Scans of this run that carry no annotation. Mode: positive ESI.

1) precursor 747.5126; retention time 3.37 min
mz_array = np.array([198.9575,200.9532,218.9250,226.9506,227.9514,256.8864,258.9490,268.9563,288.9283,294.9492,298.8662,319.9850,362.9127,362.9256,379.8608,426.9045,433.1526,445.8286,455.1729,470.9163,474.9193,498.7225,534.8952,540.3293,543.8640,549.2079,549.8215,550.8055,592.8680,595.8142,608.8128,612.9882,620.4370,634.8618,647.4228,745.5339])
intensity_array = np.array([16,30,20,100,14,11,12,13,12,11,11,11,14,15,11,13,12,12,11,19,12,11,11,14,12,11,12,11,17,11,17,17,13,11,12,11])

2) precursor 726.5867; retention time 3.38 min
mz_array = np.array([198.9552,226.9500,242.9259,249.1661,251.1816,263.2398,267.1727,269.1862,270.1958,281.2464,284.9482,287.2016,288.2003,305.2300,323.2381,347.9256,365.3170,375.2982,375.3269,376.3022,377.3170,393.3152,393.3666,394.3223,394.7722,395.3193,411.3237,412.3258,427.3220,572.9236,592.8258,655.5479,673.5497,674.5576,691.5667,713.5528])
intensity_array = np.array([20,34,9,15,26,9,14,45,15,19,11,33,13,9,7,7,7,41,10,12,10,100,8,38,8,10,65,28,8,7,9,24,10,7,9,8])

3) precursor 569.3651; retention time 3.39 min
mz_array = np.array([200.9531,216.9263,218.1432,218.9262,219.8218,226.9521,237.1074,260.9284,262.9178,278.9445,280.8131,304.9545,320.9483,330.8533,338.9608,341.0213,362.9234,362.9892,364.9113,371.2245,371.2439,377.2101,385.9270,388.9190,430.8555,456.8400,460.9596,461.8754,471.1870,482.7475,488.8951,489.8060,489.8280,491.8748,507.8122,518.0538])
intensity_array = np.array([33,18,17,19,20,100,19,17,18,34,18,19,23,30,17,21,65,23,18,44,23,17,24,28,20,17,19,24,19,18,18,22,23,27,22,18])

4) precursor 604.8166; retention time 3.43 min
mz_array = np.array([198.9625,214.9265,220.9330,226.9518,228.1931,232.8858,242.1499,246.9664,269.9589,274.9007,284.8085,288.9315,302.9003,355.2791,358.9037,371.8953,379.9265,386.8389,391.3282,393.7727,404.9136,404.9937,408.9296,413.9208,423.8597,470.8925,470.9810,473.8811,479.2375,493.8357,529.8973,536.8555,557.8688,558.8687,587.5220,596.8721])
intensity_array = np.array([16,21,10,100,12,10,11,10,10,20,10,12,14,10,10,9,10,9,10,10,11,11,16,11,13,22,12,13,13,13,10,31,11,13,15,10])

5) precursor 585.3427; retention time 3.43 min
mz_array = np.array([198.9551,204.9485,213.0590,220.9314,224.9879,226.9511,285.7755,286.9412,286.9654,293.9400,294.9417,301.2155,310.8396,317.9471,331.8484,349.0626,371.2263,371.2402,372.2275,382.9195,394.9188,399.9171,414.3569,417.1099,449.8228,467.8931,477.8193,497.9228,513.7972,515.8630,520.3257,525.8843,546.8749,557.1467,564.8550,568.8714])
intensity_array = np.array([16,16,14,29,14,100,16,15,25,14,32,14,17,18,14,14,42,27,23,47,21,21,14,14,18,15,17,17,14,17,14,15,17,15,14,18])

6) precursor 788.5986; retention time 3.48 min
mz_array = np.array([200.9500,216.9220,226.9538,244.9498,278.8925,303.8994,336.9212,348.9882,362.9268,362.9606,390.8249,406.9183,406.9503,416.2084,424.8047,498.8133,509.1484,513.8187,516.8907,538.9298,558.8841,577.8517,579.5392,580.5409,602.5247,614.8749,655.7771,672.9229,683.5928,702.3994,736.7584,784.5703,785.5660,785.5956,786.5953,786.7779])
intensity_array = np.array([14,12,89,8,9,9,8,9,12,9,8,8,9,12,9,9,8,11,8,11,10,8,11,9,9,10,10,8,8,9,9,9,10,34,100,14])

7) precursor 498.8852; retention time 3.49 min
mz_array = np.array([225.0530,226.9509,229.0829,232.9115,234.8921,236.9801,244.9949,260.9110,263.8021,276.8690,281.8941,281.9121,283.1755,289.9179,294.0403,294.9650,303.2354,313.0349,319.2269,331.9226,332.9199,341.0100,350.8782,352.8710,362.8635,362.9059,362.9238,384.8964,386.9255,390.9467,405.8568,422.8980,429.8888,430.8340,432.6812,437.8903])
intensity_array = np.array([10,100,6,5,5,6,6,5,4,6,5,7,13,5,5,6,5,5,5,22,7,6,5,5,10,8,21,7,5,5,5,5,8,13,5,5])

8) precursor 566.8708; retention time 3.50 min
mz_array = np.array([200.9490,208.0943,216.9241,219.0689,226.9515,226.9784,237.0696,242.9300,245.1055,256.9673,266.8941,304.8823,304.9571,309.0017,309.3220,310.3028,340.9818,350.9212,360.9249,362.9278,371.2933,381.8055,400.9146,407.8329,424.8867,430.9190,450.8902,454.8521,466.3051,466.9083,482.8747,498.8282,504.8198,519.8903,556.8340,563.6530])
intensity_array = np.array([9,11,12,9,100,11,8,15,8,9,9,12,8,8,8,9,9,10,8,35,9,8,17,9,8,13,9,14,9,11,16,22,12,9,15,9])

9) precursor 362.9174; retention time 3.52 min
mz_array = np.array([211.8786,217.1495,220.8966,221.1856,223.1456,224.8814,224.9468,225.9096,226.9511,227.9827,232.9091,234.1162,235.2559,235.8809,238.8927,242.9844,248.8922,248.9079,251.0293,254.9762,256.9256,288.9673,294.9439,296.8082,297.1801,305.0667,315.2000,317.2252,319.9630,322.9656,323.9981,326.9725,333.1604,333.9851,347.1747,361.2041])
intensity_array = np.array([11,10,10,13,9,16,19,13,100,10,8,9,8,11,8,8,9,18,10,11,11,9,11,11,9,11,10,10,13,10,10,14,10,9,9,11])

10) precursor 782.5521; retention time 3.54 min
mz_array = np.array([198.9552,216.9230,226.9493,242.9557,256.9622,268.9262,272.9400,288.9307,288.9569,290.1108,294.8651,309.2735,340.2528,355.8506,386.1821,426.8343,450.9013,465.2296,487.7888,524.8456,528.9991,536.8406,563.7131,579.5226,596.8160,601.5172,601.7833,632.2905,656.1849,669.7989,678.8423,690.8321,712.6685,737.9747,779.5622,780.5603])
intensity_array = np.array([13,9,100,8,10,8,8,13,8,8,10,13,10,8,8,10,8,8,8,8,8,11,9,10,9,20,9,8,8,11,8,12,8,11,34,30])

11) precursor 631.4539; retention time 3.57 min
mz_array = np.array([226.1581,226.9530,226.9726,232.9839,242.9296,246.9471,267.9246,268.9136,271.2810,284.7051,286.9244,286.9438,306.8554,311.9259,322.9566,358.9152,368.8773,371.8392,382.9347,416.8879,427.8516,430.9095,434.1153,448.8348,461.8564,477.4480,481.7928,494.8656,514.7559,518.8554,563.8513,574.7979,585.9052,602.8521,610.5099,629.4990])
intensity_array = np.array([10,100,44,12,16,10,17,12,11,11,14,11,10,19,19,12,16,14,17,13,11,12,11,17,11,11,11,18,12,11,10,11,17,11,11,15])

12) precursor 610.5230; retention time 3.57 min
mz_array = np.array([198.9692,200.9529,216.9668,220.9252,226.9539,227.9550,245.2301,263.2367,264.2370,270.9558,302.2073,313.2735,313.3079,313.3519,314.2784,315.2800,331.3550,336.9277,337.2763,337.3051,338.2555,338.2766,338.3023,339.2791,362.9052,420.8866,474.9026,541.7803,575.5026,575.5589,575.7173,576.5046,576.5407,576.6029,577.5091,577.5574])
intensity_array = np.array([2,6,2,2,9,2,4,7,4,2,2,100,4,2,13,3,2,9,66,8,2,18,2,2,2,2,2,2,94,2,2,30,9,3,6,2])

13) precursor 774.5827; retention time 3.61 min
mz_array = np.array([198.9550,216.9245,220.9328,223.0838,226.9504,242.9271,262.9152,263.2331,288.9231,323.3355,337.2694,362.9214,380.8848,397.3714,400.1133,412.1102,487.2920,490.8651,504.9224,581.7965,588.9178,631.5591,640.8292,659.5947,659.6487,659.7050,659.7242,660.5995,661.5970,661.6288,665.9116,671.7535,708.6144,718.7647,756.3162,757.5813])
intensity_array = np.array([3,5,5,4,33,3,3,10,6,3,6,4,2,3,3,3,2,3,2,3,3,7,3,100,3,4,5,56,15,6,3,2,3,3,3,5])

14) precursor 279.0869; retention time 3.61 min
mz_array = np.array([194.9980,196.0019,201.0464,201.0988,201.1400,203.0049,203.0681,203.1838,205.0033,207.1700,211.1261,216.9578,217.0886,219.0549,220.0374,220.1805,220.9330,222.8096,223.0061,224.1636,226.9507,232.9162,233.0704,234.7842,234.9719,236.0396,236.9396,238.0511,239.8969,252.9198])
intensity_array = np.array([9,11,100,9,9,10,14,14,14,6,12,8,9,62,10,16,22,6,8,9,9,9,11,6,10,23,17,28,11,14])

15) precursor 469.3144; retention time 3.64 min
mz_array = np.array([194.9382,200.0430,208.8811,212.9472,215.1241,220.9321,221.1424,225.9073,226.9549,238.9022,238.9944,259.7823,262.9242,263.9264,283.1763,284.1731,284.9377,286.9426,287.1579,289.9335,296.8398,296.9875,305.9229,305.9524,331.9143,331.9271,332.9313,349.0082,353.9070,384.8416,385.7610,397.3958,397.4569,413.2597,439.2367,467.3965])
intensity_array = np.array([20,14,12,13,14,21,12,14,63,13,16,14,31,13,100,33,14,16,16,13,14,21,12,15,26,21,14,13,28,12,13,14,15,17,15,13])

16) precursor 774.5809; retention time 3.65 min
mz_array = np.array([198.9565,226.9519,263.2206,263.2342,270.9783,306.2751,324.3386,356.9054,356.9185,358.8920,362.9465,397.3694,417.4726,424.8268,430.9103,442.8914,458.8347,487.8666,569.3812,576.8146,631.5643,631.5920,632.5712,632.6424,659.5970,659.6824,660.5934,660.6528,661.6031,661.6089,702.3141,709.5579,720.3227,744.9045,772.5879,772.6220])
intensity_array = np.array([15,49,6,6,7,5,7,6,6,6,5,5,5,6,6,7,6,5,7,9,60,15,45,6,100,7,74,5,10,16,5,5,5,6,26,6])

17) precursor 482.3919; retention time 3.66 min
mz_array = np.array([196.1326,197.1372,200.9498,202.1638,218.9511,220.9398,220.9785,226.9515,232.9043,270.9684,278.8925,280.8490,280.9234,283.1726,283.1989,284.1759,332.9564,336.8728,351.9112,353.3255,357.8893,369.9936,372.0104,381.7936,381.8953,385.9294,387.9349,387.9680,408.2194,413.9083,433.1877,440.9516,462.7813,465.4163,471.1570,480.2719])
intensity_array = np.array([9,8,16,8,8,7,8,24,11,8,8,6,7,100,21,7,7,7,8,7,8,7,7,9,7,7,7,9,7,10,8,7,7,8,8,8])

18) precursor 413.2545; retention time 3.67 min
mz_array = np.array([194.9403,221.2289,232.8928,233.9265,234.9273,241.9832,251.9445,258.9662,259.8933,272.1465,278.8925,285.1470,286.9216,288.9309,294.1453,301.1384,307.9692,314.9418,317.9454,317.9618,318.9589,328.8491,328.9157,334.9545,337.0555,343.2242,343.9279,346.0005,363.8944,369.9229,369.9966,377.2607,377.9112,381.7667,399.3655,413.2596])
intensity_array = np.array([13,13,12,12,15,13,12,13,12,18,16,14,40,15,12,36,13,13,12,12,13,12,13,21,14,15,14,13,16,12,12,15,14,19,43,100])

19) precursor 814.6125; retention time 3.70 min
mz_array = np.array([198.9535,200.9693,216.9195,226.9506,226.9692,242.9288,288.9214,294.8953,311.0366,358.1442,362.9412,418.8247,424.9006,430.9221,471.2933,486.9136,494.3386,498.8987,504.9000,528.8723,548.8348,552.4085,565.8923,669.9606,678.5751,678.6055,679.6109,767.2887])
intensity_array = np.array([29,15,14,100,17,25,11,10,10,11,31,12,16,14,17,10,14,12,13,10,10,19,10,10,14,22,23,10])

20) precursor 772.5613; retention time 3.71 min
mz_array = np.array([220.9385,226.9506,242.9241,263.1958,263.2360,264.2274,264.2443,288.9319,294.9229,295.3004,306.2836,307.2793,308.9198,353.0239,362.9325,369.3414,383.0149,397.3640,416.8629,430.9190,439.2255,440.9525,524.8941,558.8572,566.8812,569.3886,631.5677,631.6367,632.3761,632.5796,633.5853,634.6194,659.6055,659.6213,660.5565,660.5874])
intensity_array = np.array([3,21,3,2,6,2,3,3,2,3,8,2,3,4,3,4,2,3,3,3,3,4,3,3,3,3,100,4,2,35,14,3,12,10,3,6])

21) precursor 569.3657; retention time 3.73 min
mz_array = np.array([198.9543,211.0327,226.9500,242.9247,249.8665,272.9400,288.9223,300.9844,316.7946,334.7969,344.8966,352.9199,356.8649,362.9110,362.9302,363.9318,364.8941,371.2291,374.9273,383.9952,397.8476,397.8842,430.8395,430.9158,445.8544,451.1951,452.7788,456.8924,458.8658,478.8572,485.7978,485.8501,499.1605,502.8275,535.4370,561.3895])
intensity_array = np.array([24,11,100,23,14,22,27,13,11,11,23,17,12,20,41,18,11,24,14,12,11,11,31,12,11,14,12,17,15,12,19,12,22,18,11,13])

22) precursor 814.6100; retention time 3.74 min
mz_array = np.array([226.9525,294.9350,362.9255,439.2174,520.3398,552.3996,553.4045,631.5588,678.5762,678.6001,678.6274])
intensity_array = np.array([100,19,19,19,25,85,29,38,27,64,22])

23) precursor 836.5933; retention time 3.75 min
mz_array = np.array([202.9482,226.9489,226.9647,262.9103,288.9179,293.8985,332.9867,336.9268,349.9812,415.2486,425.8212,451.9423,468.8539,497.3252,514.9845,519.9299,521.3096,532.8502,534.3961,547.2294,631.5716,632.5558,653.5527,653.5966,654.5511,655.5423,695.7616,702.8498,715.0693,770.3788,777.5519,778.5375,778.5790,791.9998,816.5647,833.6181])
intensity_array = np.array([8,98,13,8,8,8,14,8,8,9,8,8,8,11,8,8,8,10,8,9,84,27,100,15,47,8,8,8,8,8,22,54,12,12,11,8])

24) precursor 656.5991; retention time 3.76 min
mz_array = np.array([199.9823,213.1461,216.9127,216.9240,218.8967,223.0610,226.9510,242.9152,252.2624,260.9160,264.2700,282.2786,294.9310,300.2878,300.2931,300.2973,312.2906,382.9191,385.2003,394.8579,396.8711,398.9053,428.8306,429.0367,432.8500,453.0166,472.0080,479.8392,494.8565,502.7714,529.8937,560.8274,620.5989,620.8315,638.6158,639.6058])
intensity_array = np.array([8,10,9,12,8,8,64,8,15,10,100,61,11,22,29,16,8,11,14,9,9,11,8,10,10,8,11,9,11,10,8,9,12,12,33,14])

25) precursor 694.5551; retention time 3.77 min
mz_array = np.array([196.0683,220.9347,226.9496,239.0370,282.9190,308.9129,314.0189,323.2078,331.2519,349.9154,369.8906,375.9357,380.8161,388.8761,414.8837,418.8530,420.8668,424.8944,430.9221,433.9782,437.8166,450.2677,464.9012,487.9782,492.9108,498.9002,512.8787,517.8377,539.9557,544.8935,580.7772,585.9559,590.8884,596.8533,629.6526,692.5109])
intensity_array = np.array([7,12,100,9,13,7,8,7,7,8,8,8,7,8,9,7,8,14,9,8,8,9,8,11,8,8,7,9,8,11,8,14,7,8,8,10])

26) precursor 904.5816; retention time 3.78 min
mz_array = np.array([220.9320,226.9546,226.9595,227.0042,242.9249,262.9177,290.0456,294.9306,294.9356,430.9101,465.2157,481.2486,482.8470,527.0982,536.8335,566.8869,631.5584,631.5751,653.5472,653.7794,654.5663,655.8555,699.8100,777.5292,778.5349,778.5554,778.5639,836.6216,836.6657,837.6099,837.6354,837.6613,837.6816,845.8729,853.5558,895.1984])
intensity_array = np.array([14,97,84,13,32,16,12,16,24,14,16,12,12,12,11,12,17,17,75,11,11,12,12,50,25,17,12,100,17,62,16,16,18,11,11,14])

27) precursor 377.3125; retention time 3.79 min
mz_array = np.array([195.1248,196.1219,200.8709,208.1274,209.1312,220.1033,222.8690,225.1641,225.9119,227.1906,237.1673,240.9508,250.0988,251.0366,251.1788,252.1859,252.2005,252.8699,253.1901,253.2217,269.2199,278.9229,296.9393,297.2303,306.9305,307.2410,318.9384,322.9629,326.9199,327.0583,336.9009,337.9756,338.9749,345.3744,361.3234,377.3162])
intensity_array = np.array([33,20,18,17,22,20,31,27,18,20,33,17,18,21,42,39,26,21,100,22,18,41,17,18,17,26,21,20,27,21,17,60,17,17,20,82])

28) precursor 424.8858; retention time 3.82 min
mz_array = np.array([200.0516,206.1644,220.9350,220.9523,220.9732,221.1310,223.0610,226.9507,228.9684,235.1103,239.1470,240.1456,245.1127,262.9276,272.9438,286.9386,288.9216,288.9412,288.9532,291.9441,292.1481,295.2220,299.9495,300.8914,302.9159,313.9456,329.9187,331.9279,350.8724,355.0079,357.1485,359.9571,365.1921,367.1126,391.3887,422.2379])
intensity_array = np.array([14,12,58,20,26,14,12,12,26,11,100,21,14,10,11,11,97,18,30,12,10,11,11,18,16,11,11,31,11,10,33,11,12,14,10,11])

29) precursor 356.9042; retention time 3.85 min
mz_array = np.array([195.0750,197.1909,198.1810,204.9485,215.9353,218.0686,220.0397,220.9372,225.0545,226.9646,232.9325,236.8882,237.9543,240.9842,241.9832,252.8954,268.2664,268.9538,279.9288,281.9173,284.1810,287.1772,288.9075,288.9250,305.9149,314.0731,316.0675,329.9521,331.9153,331.9628,338.3315,338.3467,339.0820,341.2956,355.1527,355.1896])
intensity_array = np.array([11,13,12,12,11,14,13,100,9,11,8,10,14,23,12,9,13,13,8,11,12,9,12,24,11,10,12,10,10,11,16,10,10,12,14,8])

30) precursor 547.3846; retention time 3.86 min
mz_array = np.array([195.0151,200.1036,211.0197,216.9265,226.9524,270.9543,276.9046,289.9544,296.3343,296.9401,298.9865,305.1398,305.1872,306.1455,307.1439,310.9248,323.0922,323.1468,325.7943,334.9174,336.8026,341.9379,344.9051,354.9256,360.9336,369.2520,390.0060,405.9462,409.8833,430.8841,442.8824,444.8984,476.8995,478.7895,479.2508,544.3898])
intensity_array = np.array([3,3,7,9,19,4,4,4,4,3,5,100,5,13,4,4,4,38,3,3,4,5,4,6,3,3,4,4,3,5,4,5,3,4,4,3])

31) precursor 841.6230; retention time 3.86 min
mz_array = np.array([198.9572,200.9464,216.9308,226.9513,226.9687,227.9549,255.9794,256.9551,258.9120,284.9666,288.9180,297.0086,300.8835,301.2208,311.2959,316.8709,357.7735,362.9301,393.9246,413.0305,415.2819,431.8676,440.8697,465.0101,466.7216,494.2575,553.9139,567.7911,636.8438,664.8502,705.6609,756.4046,804.0844,807.7217,813.4529,839.6292])
intensity_array = np.array([11,17,16,100,18,18,11,17,11,17,16,9,9,10,10,15,11,16,9,9,13,10,11,10,11,10,9,10,23,12,10,10,12,9,9,12])

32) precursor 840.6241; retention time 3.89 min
mz_array = np.array([198.9522,200.9531,214.9490,216.9217,226.9525,246.9462,256.9698,267.9180,281.2648,281.9390,281.9874,288.9231,288.9517,294.9255,298.9707,309.2924,336.9037,362.9270,362.9460,435.8329,436.9170,472.8498,542.8871,553.8547,555.3812,573.1035,596.8197,723.2138,723.8299,733.8615,751.8799,759.7919,836.6166,838.5959,838.6231,840.6199])
intensity_array = np.array([10,13,6,7,100,7,6,7,7,10,8,12,7,7,13,7,6,11,7,7,7,7,7,7,7,7,7,7,7,11,10,9,11,9,13,32])

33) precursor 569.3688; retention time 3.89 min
mz_array = np.array([200.9512,221.0832,222.1565,225.0522,226.9514,246.9458,254.9039,256.9624,270.9659,288.9145,294.9360,300.8952,308.8997,318.9398,322.9491,327.0168,336.7970,350.9573,362.9153,362.9320,371.2170,371.2579,388.8718,388.9209,420.9736,430.9071,432.8405,451.7891,486.8371,486.9068,489.7993,504.8359,513.4307,524.4039,540.9201,545.7976])
intensity_array = np.array([10,7,7,8,100,9,11,8,8,11,11,10,13,8,8,8,8,10,16,12,43,11,10,21,13,23,12,8,10,8,12,9,8,8,8,9])

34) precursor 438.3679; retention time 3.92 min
mz_array = np.array([195.0194,196.1433,205.0690,229.0727,232.9007,232.9106,239.1467,239.1755,240.9176,242.9820,276.9708,286.9282,288.9361,299.9257,300.8876,303.9315,310.9529,322.8831,324.8273,331.9327,338.2031,344.9904,345.9407,357.9501,359.0362,369.8965,371.1617,377.9102,381.9372,391.9248,391.9825,405.2957,407.2225,409.9348,424.2495,436.3061])
intensity_array = np.array([15,10,10,11,15,14,100,20,12,11,11,11,11,11,25,11,11,17,27,11,11,12,11,11,14,11,19,25,18,23,11,11,14,42,13,11])

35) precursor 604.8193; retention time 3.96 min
mz_array = np.array([220.9368,226.9497,280.8568,282.8882,285.8159,286.9282,308.2836,309.2762,309.9092,336.7985,337.0330,359.9252,369.9141,381.7921,398.8253,398.8801,405.7951,423.0302,426.2920,434.0356,442.8920,450.8005,452.9147,461.0442,466.8209,467.8931,468.8743,489.8127,497.8238,499.8752,534.8550,536.8338,536.8589,557.7883,595.6198,599.8077])
intensity_array = np.array([28,92,23,30,31,23,39,23,25,78,24,24,23,31,25,50,24,23,26,23,23,31,26,25,24,23,32,26,23,23,46,95,100,23,23,23])

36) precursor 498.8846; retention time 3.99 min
mz_array = np.array([211.2062,220.9489,226.9519,227.9527,244.9234,247.1853,249.8277,261.9382,267.9154,271.1474,282.1692,282.9849,283.1767,284.1836,294.9255,294.9406,310.0655,316.8654,322.9547,323.9127,331.9181,358.9326,362.8876,369.9465,383.0169,401.8054,402.9016,405.8629,430.7811,430.8509,440.8551,451.8494,452.8616,453.3327,478.7232,479.3900])
intensity_array = np.array([6,6,100,7,6,6,6,7,6,6,6,6,22,6,6,13,6,6,15,6,7,6,6,7,6,7,6,6,6,10,6,11,9,7,6,6])

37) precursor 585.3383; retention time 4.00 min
mz_array = np.array([198.9592,226.9503,232.9115,235.9302,239.0773,244.8875,254.9762,258.9353,258.9562,266.9942,288.9249,303.2300,326.9309,327.0148,331.9249,332.9564,342.8686,345.2492,360.8987,362.9185,371.2197,371.2331,382.9147,388.8709,400.9375,466.7944,469.9052,486.8055,508.1575,513.7944,515.8940,518.8115,524.8246,541.1980,549.2258,551.4985])
intensity_array = np.array([34,100,15,15,14,14,14,17,23,14,21,14,14,26,20,15,21,15,17,21,27,31,29,18,14,14,14,14,14,15,15,20,14,16,14,49])

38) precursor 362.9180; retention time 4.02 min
mz_array = np.array([195.1199,206.8969,212.1171,216.9195,218.8704,224.9374,225.0430,225.9239,226.0568,226.9501,226.9738,226.9899,229.0101,244.8970,249.9681,251.9372,254.8784,257.1146,261.2128,261.8911,273.1753,275.8917,276.8715,294.8782,294.8914,299.1917,305.9684,310.8963,316.9417,320.9715,329.2156,333.1939,334.9482,336.9318,344.2203,348.9253])
intensity_array = np.array([14,13,13,13,21,13,17,20,18,100,29,14,13,18,13,12,12,13,12,13,13,12,34,13,17,14,19,15,14,13,14,14,13,13,15,17])

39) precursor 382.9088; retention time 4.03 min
mz_array = np.array([195.1243,200.9164,203.0721,205.0602,206.8771,208.8834,212.9562,213.0791,215.1263,235.1972,245.0025,246.9412,247.1517,247.9682,254.2483,262.9550,263.9538,264.9471,268.9384,269.9542,279.1201,286.9314,299.9362,303.3020,309.2466,312.9374,314.9172,324.3315,324.9632,333.0464,335.0462,336.0866,343.2213,345.3402,353.1039,358.3963])
intensity_array = np.array([45,17,44,18,17,16,18,19,18,20,17,48,20,18,17,18,16,17,25,31,17,87,18,19,20,18,23,30,20,100,17,19,17,21,20,17])

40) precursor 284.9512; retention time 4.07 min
mz_array = np.array([200.9642,201.0879,201.9267,209.1157,211.9655,214.9467,215.9331,217.0097,220.1623,224.0245,226.0591,226.9507,229.9075,230.8927,239.2004,242.0546,243.9756,244.8084,244.8994,245.1127,245.9858,246.9423,248.9526,253.1121,255.9734,256.9673,258.9219,259.9476,267.2894,269.1722,283.2631,283.2786,283.3043])
intensity_array = np.array([77,87,62,79,100,59,46,87,67,56,62,51,38,72,82,69,51,36,33,49,46,49,69,56,51,49,64,36,62,62,62,69,74])
